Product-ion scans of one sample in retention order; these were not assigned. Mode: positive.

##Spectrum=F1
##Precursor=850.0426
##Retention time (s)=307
185.161 = 16.72
198.025 = 15.76
223.114 = 18.01
245.105 = 15.76
258.160 = 15.76
272.018 = 22.83
275.061 = 20.58
310.214 = 16.08
344.924 = 14.79
370.982 = 15.11
386.119 = 18.01
411.936 = 17.69
494.255 = 18.32
509.241 = 14.79
543.884 = 14.79
589.176 = 19.29
695.825 = 15.76
753.014 = 15.43
807.891 = 21.22
807.998 = 100.00
809.969 = 16.72
811.167 = 23.79
//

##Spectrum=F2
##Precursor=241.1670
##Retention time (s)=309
121.152 = 4.88
135.095 = 12.14
136.095 = 6.73
197.129 = 6.60
197.145 = 5.67
226.143 = 4.88
234.901 = 3.17
238.135 = 3.17
241.171 = 100.00
//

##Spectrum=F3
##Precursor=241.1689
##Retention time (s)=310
84.046 = 6.68
95.075 = 8.31
130.088 = 5.94
135.093 = 7.71
150.029 = 6.08
164.073 = 9.64
183.136 = 3.86
183.150 = 6.08
207.177 = 9.50
241.167 = 100.00
//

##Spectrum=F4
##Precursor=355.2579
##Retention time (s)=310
109.102 = 79.35
123.116 = 44.56
142.920 = 54.35
142.949 = 50.00
159.074 = 68.46
163.123 = 65.23
224.888 = 46.73
235.072 = 41.31
241.147 = 43.48
252.113 = 59.77
255.094 = 58.69
255.148 = 61.96
256.100 = 100.00
265.064 = 28.27
279.229 = 35.86
307.073 = 56.54
308.120 = 52.20
310.094 = 93.46
312.911 = 35.86
324.074 = 33.69
331.093 = 30.44
//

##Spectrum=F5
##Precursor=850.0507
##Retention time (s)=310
120.080 = 17.14
213.017 = 13.29
227.152 = 14.06
246.078 = 17.40
246.924 = 14.06
253.995 = 13.05
261.115 = 14.06
280.163 = 15.34
281.128 = 12.27
339.941 = 16.37
351.010 = 12.27
387.180 = 13.55
431.236 = 12.27
499.252 = 12.79
522.945 = 13.55
528.651 = 13.55
543.956 = 12.54
562.129 = 12.02
675.977 = 22.25
808.003 = 100.00
809.008 = 12.79
850.057 = 34.28
//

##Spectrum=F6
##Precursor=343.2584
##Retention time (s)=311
101.074 = 16.90
123.114 = 22.41
129.062 = 100.00
130.050 = 86.90
131.054 = 15.17
147.079 = 15.85
148.078 = 20.33
170.109 = 20.00
172.007 = 18.62
172.943 = 14.83
205.931 = 22.41
214.215 = 48.26
217.121 = 12.41
230.124 = 24.13
243.125 = 16.20
252.154 = 21.72
259.043 = 15.51
322.159 = 14.48
326.180 = 20.68
326.241 = 14.14
332.177 = 13.79
339.192 = 14.48
//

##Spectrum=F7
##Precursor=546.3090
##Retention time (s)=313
91.054 = 9.45
119.087 = 100.00
120.071 = 9.09
129.051 = 10.73
130.159 = 10.00
132.095 = 25.46
134.112 = 14.37
135.081 = 10.18
144.030 = 9.64
178.085 = 10.55
229.157 = 17.27
268.146 = 10.73
281.073 = 11.27
281.140 = 17.64
316.117 = 9.09
323.217 = 10.55
397.201 = 10.00
415.118 = 10.73
415.146 = 11.46
415.205 = 94.73
416.215 = 31.08
437.211 = 9.09
//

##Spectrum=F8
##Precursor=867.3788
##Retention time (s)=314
183.145 = 12.61
199.061 = 7.57
231.079 = 9.01
235.106 = 12.98
241.093 = 10.27
269.186 = 9.01
285.122 = 9.91
305.243 = 8.47
352.158 = 7.75
356.186 = 12.25
366.164 = 7.93
437.184 = 9.19
453.070 = 8.65
453.166 = 100.00
454.179 = 9.19
455.172 = 20.54
465.017 = 7.93
478.181 = 7.39
497.346 = 10.63
521.144 = 11.17
595.044 = 10.63
824.981 = 8.29
//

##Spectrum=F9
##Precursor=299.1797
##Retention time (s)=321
156.096 = 62.93
239.086 = 33.72
239.217 = 52.82
239.248 = 86.54
253.178 = 100.00
257.227 = 28.10
263.243 = 38.21
281.164 = 35.96
281.183 = 64.06
281.241 = 59.59
297.245 = 52.82
//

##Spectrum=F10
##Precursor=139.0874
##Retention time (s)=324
121.077 = 27.42
139.084 = 100.00
//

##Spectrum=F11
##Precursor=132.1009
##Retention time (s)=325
86.096 = 57.96
87.099 = 30.35
113.057 = 6.90
132.099 = 100.00
//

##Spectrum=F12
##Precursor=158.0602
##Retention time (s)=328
123.085 = 10.00
141.113 = 9.72
158.058 = 100.00
//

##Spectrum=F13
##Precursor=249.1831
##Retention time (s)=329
115.070 = 68.15
124.088 = 82.64
125.088 = 78.26
133.050 = 73.93
174.986 = 100.00
182.925 = 26.10
243.001 = 56.54
//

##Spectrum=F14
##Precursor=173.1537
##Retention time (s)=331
83.043 = 8.31
89.062 = 17.08
99.042 = 10.77
103.074 = 19.38
104.079 = 10.46
105.920 = 2.31
128.087 = 7.54
128.107 = 8.15
144.106 = 8.46
149.945 = 10.00
155.073 = 8.62
173.150 = 100.00
//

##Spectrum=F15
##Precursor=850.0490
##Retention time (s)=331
202.100 = 11.71
226.082 = 15.67
229.149 = 12.43
231.140 = 10.09
241.083 = 10.63
261.153 = 10.99
267.136 = 21.44
268.139 = 14.95
289.087 = 22.71
299.917 = 10.81
339.063 = 12.25
403.131 = 30.27
414.198 = 16.93
450.051 = 11.89
480.269 = 10.09
511.299 = 11.89
516.217 = 20.54
542.277 = 17.66
563.975 = 12.79
578.970 = 12.79
807.830 = 10.27
807.992 = 100.00
//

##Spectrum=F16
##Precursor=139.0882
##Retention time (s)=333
120.045 = 56.52
121.074 = 100.00
//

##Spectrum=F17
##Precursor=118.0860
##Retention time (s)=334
76.930 = 9.08
108.957 = 9.58
118.085 = 100.00
//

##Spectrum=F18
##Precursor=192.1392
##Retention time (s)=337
105.070 = 100.00
164.139 = 13.45
187.137 = 8.07
//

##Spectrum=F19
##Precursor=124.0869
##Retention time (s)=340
123.061 = 20.81
124.087 = 100.00
//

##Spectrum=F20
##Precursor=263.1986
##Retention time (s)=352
136.076 = 100.00
192.998 = 87.52
203.994 = 25.00
240.995 = 100.00
247.229 = 75.00
//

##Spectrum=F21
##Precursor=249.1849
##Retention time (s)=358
124.089 = 3.52
125.093 = 4.07
193.126 = 21.83
194.117 = 4.63
227.014 = 3.42
249.188 = 100.00
//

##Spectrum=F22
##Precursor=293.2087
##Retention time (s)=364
82.880 = 12.42
164.928 = 13.72
165.127 = 20.59
167.017 = 15.69
216.188 = 5.88
217.991 = 15.03
221.114 = 16.66
233.126 = 15.03
251.123 = 10.13
290.795 = 20.26
293.206 = 100.00
//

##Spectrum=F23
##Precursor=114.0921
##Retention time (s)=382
108.955 = 18.63
114.092 = 100.00
//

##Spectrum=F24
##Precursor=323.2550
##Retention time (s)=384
101.061 = 81.12
125.130 = 72.45
141.965 = 100.00
171.100 = 62.29
214.059 = 72.45
283.261 = 56.50
285.266 = 88.36
304.957 = 52.14
321.252 = 59.42
//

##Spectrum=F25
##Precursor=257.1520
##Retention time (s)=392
97.067 = 8.80
109.093 = 11.29
113.097 = 14.00
149.013 = 12.65
149.141 = 15.80
180.137 = 8.35
198.143 = 9.70
229.930 = 11.74
257.153 = 100.00
//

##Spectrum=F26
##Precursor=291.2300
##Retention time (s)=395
80.945 = 11.03
82.030 = 15.34
177.041 = 10.55
207.133 = 11.99
222.108 = 9.35
235.015 = 10.55
235.172 = 13.43
247.186 = 11.51
251.150 = 10.31
289.041 = 4.80
289.229 = 9.59
291.227 = 100.00
//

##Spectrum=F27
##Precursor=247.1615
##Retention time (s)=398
124.084 = 100.00
189.080 = 31.37
190.129 = 19.60
//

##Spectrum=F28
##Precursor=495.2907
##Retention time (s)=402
123.082 = 16.38
165.013 = 12.72
167.046 = 13.21
262.137 = 10.76
263.081 = 3.18
275.089 = 9.78
323.042 = 3.42
333.165 = 11.98
405.241 = 7.58
425.182 = 8.80
435.258 = 6.85
448.813 = 11.98
492.941 = 9.78
495.295 = 100.00
//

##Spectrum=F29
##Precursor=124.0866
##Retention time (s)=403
83.976 = 25.07
106.075 = 22.72
107.061 = 15.59
115.964 = 25.42
124.085 = 100.00
//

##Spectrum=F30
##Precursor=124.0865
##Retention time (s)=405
123.934 = 12.79
124.037 = 23.22
124.065 = 19.95
124.088 = 100.00
//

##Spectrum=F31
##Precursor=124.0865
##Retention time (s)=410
115.957 = 14.07
116.973 = 27.12
124.089 = 100.00
//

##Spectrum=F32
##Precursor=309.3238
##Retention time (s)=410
180.129 = 9.46
216.911 = 18.65
249.128 = 15.94
251.078 = 10.27
263.911 = 5.14
270.280 = 12.98
309.326 = 100.00
//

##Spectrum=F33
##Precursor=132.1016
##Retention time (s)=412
86.084 = 15.03
86.097 = 27.61
121.961 = 14.11
132.098 = 100.00
//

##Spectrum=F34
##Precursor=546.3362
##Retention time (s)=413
227.936 = 11.96
232.029 = 7.78
236.998 = 8.36
248.093 = 8.22
263.042 = 39.04
264.059 = 10.95
319.109 = 77.93
320.115 = 12.83
337.263 = 6.63
375.175 = 75.34
376.175 = 24.63
377.243 = 6.05
393.172 = 8.79
395.170 = 7.78
430.136 = 7.35
431.227 = 59.67
432.238 = 11.38
433.251 = 8.07
487.288 = 100.00
488.301 = 42.21
489.279 = 14.27
489.310 = 13.98
//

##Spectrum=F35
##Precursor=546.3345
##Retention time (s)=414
137.094 = 8.94
183.954 = 4.96
195.098 = 7.07
229.141 = 6.20
263.047 = 23.82
264.041 = 7.32
319.113 = 27.29
320.117 = 10.30
375.173 = 70.61
376.134 = 14.51
376.183 = 20.59
393.183 = 4.59
394.128 = 4.84
417.212 = 6.45
431.224 = 20.10
431.908 = 4.47
487.296 = 100.00
488.264 = 16.87
488.305 = 48.27
488.983 = 4.84
489.312 = 5.71
521.731 = 4.47
//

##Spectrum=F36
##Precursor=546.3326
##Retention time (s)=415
164.936 = 6.90
172.067 = 8.15
216.126 = 7.84
232.061 = 9.09
263.044 = 66.16
296.051 = 6.27
300.964 = 6.90
316.300 = 8.94
319.110 = 34.79
337.114 = 6.74
368.712 = 10.19
375.173 = 69.58
376.187 = 6.90
377.174 = 7.53
426.217 = 6.27
431.221 = 16.46
432.252 = 7.84
459.801 = 6.27
487.297 = 100.00
488.188 = 6.90
488.307 = 34.47
509.285 = 14.58
//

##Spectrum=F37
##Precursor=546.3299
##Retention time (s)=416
119.088 = 12.41
164.928 = 8.44
204.027 = 10.92
246.116 = 8.44
263.044 = 13.65
264.058 = 12.66
265.986 = 10.17
280.129 = 11.91
285.104 = 9.68
315.948 = 7.45
316.937 = 7.94
319.098 = 9.92
320.115 = 12.41
375.079 = 14.15
375.176 = 97.27
377.187 = 13.15
431.224 = 17.37
431.249 = 20.85
472.243 = 8.69
487.300 = 100.00
488.252 = 11.66
488.303 = 47.90
//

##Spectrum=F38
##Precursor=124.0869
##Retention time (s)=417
101.909 = 7.73
124.088 = 100.00
//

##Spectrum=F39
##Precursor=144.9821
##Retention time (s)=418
96.081 = 4.87
100.015 = 6.95
115.036 = 6.54
121.964 = 53.96
122.934 = 2.78
123.963 = 13.35
131.963 = 4.73
144.980 = 100.00
//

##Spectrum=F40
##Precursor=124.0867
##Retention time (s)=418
123.107 = 9.95
123.958 = 15.71
124.038 = 27.76
124.086 = 100.00
//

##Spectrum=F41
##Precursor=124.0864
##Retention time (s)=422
83.070 = 3.97
124.088 = 100.00
//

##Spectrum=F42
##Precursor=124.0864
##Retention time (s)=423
114.967 = 10.44
124.088 = 100.00
//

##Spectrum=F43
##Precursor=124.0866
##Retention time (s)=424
123.055 = 10.16
123.969 = 15.67
124.046 = 15.89
124.085 = 100.00
//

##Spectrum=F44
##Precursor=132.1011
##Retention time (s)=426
86.098 = 78.71
121.944 = 20.12
121.970 = 12.72
132.104 = 100.00
//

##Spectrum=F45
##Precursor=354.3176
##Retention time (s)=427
101.063 = 68.78
131.096 = 68.78
222.890 = 53.14
271.175 = 65.61
302.195 = 17.20
313.291 = 100.00
331.289 = 50.00
332.324 = 56.25
333.309 = 42.20
352.200 = 75.00
352.227 = 46.89
//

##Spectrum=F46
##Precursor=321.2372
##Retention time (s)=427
123.039 = 100.00
194.101 = 33.96
235.069 = 75.47
319.169 = 47.15
//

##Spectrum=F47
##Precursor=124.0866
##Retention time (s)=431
123.968 = 17.47
124.056 = 24.69
124.088 = 100.00
//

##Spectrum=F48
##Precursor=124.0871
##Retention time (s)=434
113.570 = 4.84
124.087 = 100.00
//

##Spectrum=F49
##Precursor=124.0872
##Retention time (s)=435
124.043 = 14.84
124.065 = 13.72
124.086 = 100.00
//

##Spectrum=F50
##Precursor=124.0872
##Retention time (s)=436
98.962 = 7.39
124.085 = 100.00
//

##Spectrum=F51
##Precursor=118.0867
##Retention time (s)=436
117.961 = 15.41
118.085 = 100.00
//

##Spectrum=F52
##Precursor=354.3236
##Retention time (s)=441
86.101 = 28.05
95.013 = 21.55
96.921 = 17.08
101.040 = 15.04
131.066 = 19.51
177.053 = 29.66
195.204 = 21.95
211.104 = 10.97
230.133 = 17.48
230.155 = 20.32
251.266 = 14.23
267.071 = 15.44
295.138 = 15.86
295.289 = 24.39
311.282 = 19.92
313.288 = 62.21
316.291 = 11.79
318.156 = 18.30
321.361 = 10.97
331.297 = 100.00
349.317 = 12.60
354.329 = 54.05
//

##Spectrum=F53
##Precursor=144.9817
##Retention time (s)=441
103.940 = 19.23
116.968 = 19.51
118.065 = 14.83
121.964 = 60.45
123.960 = 6.04
131.948 = 7.42
144.981 = 100.00
//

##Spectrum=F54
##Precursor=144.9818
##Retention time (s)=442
86.069 = 4.08
102.973 = 3.85
103.955 = 11.32
121.964 = 83.25
122.969 = 8.72
131.955 = 6.12
144.981 = 100.00
//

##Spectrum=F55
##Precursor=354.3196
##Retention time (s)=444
76.026 = 41.13
97.104 = 35.49
139.151 = 41.92
175.143 = 33.05
177.128 = 42.74
193.151 = 36.28
193.197 = 33.87
210.183 = 54.82
212.198 = 88.66
220.089 = 29.02
252.230 = 38.69
285.250 = 31.43
293.913 = 28.22
299.215 = 40.31
300.103 = 32.26
301.294 = 40.31
314.291 = 43.54
331.259 = 46.77
331.301 = 100.00
332.299 = 29.02
336.314 = 62.07
352.301 = 51.59
//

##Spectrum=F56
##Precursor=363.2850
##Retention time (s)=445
162.909 = 7.76
219.190 = 11.85
345.171 = 9.91
363.286 = 100.00
//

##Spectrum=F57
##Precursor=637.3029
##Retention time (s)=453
162.118 = 15.10
227.045 = 18.73
295.104 = 7.86
307.230 = 15.10
313.115 = 16.92
337.025 = 39.58
345.234 = 22.96
380.159 = 17.82
393.075 = 4.83
441.047 = 15.71
444.094 = 10.88
490.048 = 13.60
526.193 = 9.97
581.242 = 100.00
582.254 = 24.17
583.499 = 8.15
637.301 = 54.39
//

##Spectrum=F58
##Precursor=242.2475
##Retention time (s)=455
82.946 = 88.06
127.140 = 100.00
//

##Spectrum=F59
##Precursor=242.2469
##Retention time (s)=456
187.067 = 14.87
242.250 = 100.00
//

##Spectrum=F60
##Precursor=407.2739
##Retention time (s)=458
133.082 = 3.14
206.121 = 3.95
209.161 = 4.56
220.153 = 4.76
236.163 = 4.56
237.115 = 4.15
249.145 = 3.75
250.178 = 13.78
266.168 = 5.37
277.210 = 3.55
321.051 = 3.45
345.178 = 3.85
360.301 = 2.94
380.071 = 3.75
407.272 = 100.00
//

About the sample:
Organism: Staphylococcus epidermidis
Instrument: maXis
Sample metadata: extract: methanol; setting: healthy human skin isolate; medium: Tryptic Soy Broth; material: bacterial culture supernatant extract
Title: Staphylococcus healthy skin isolates
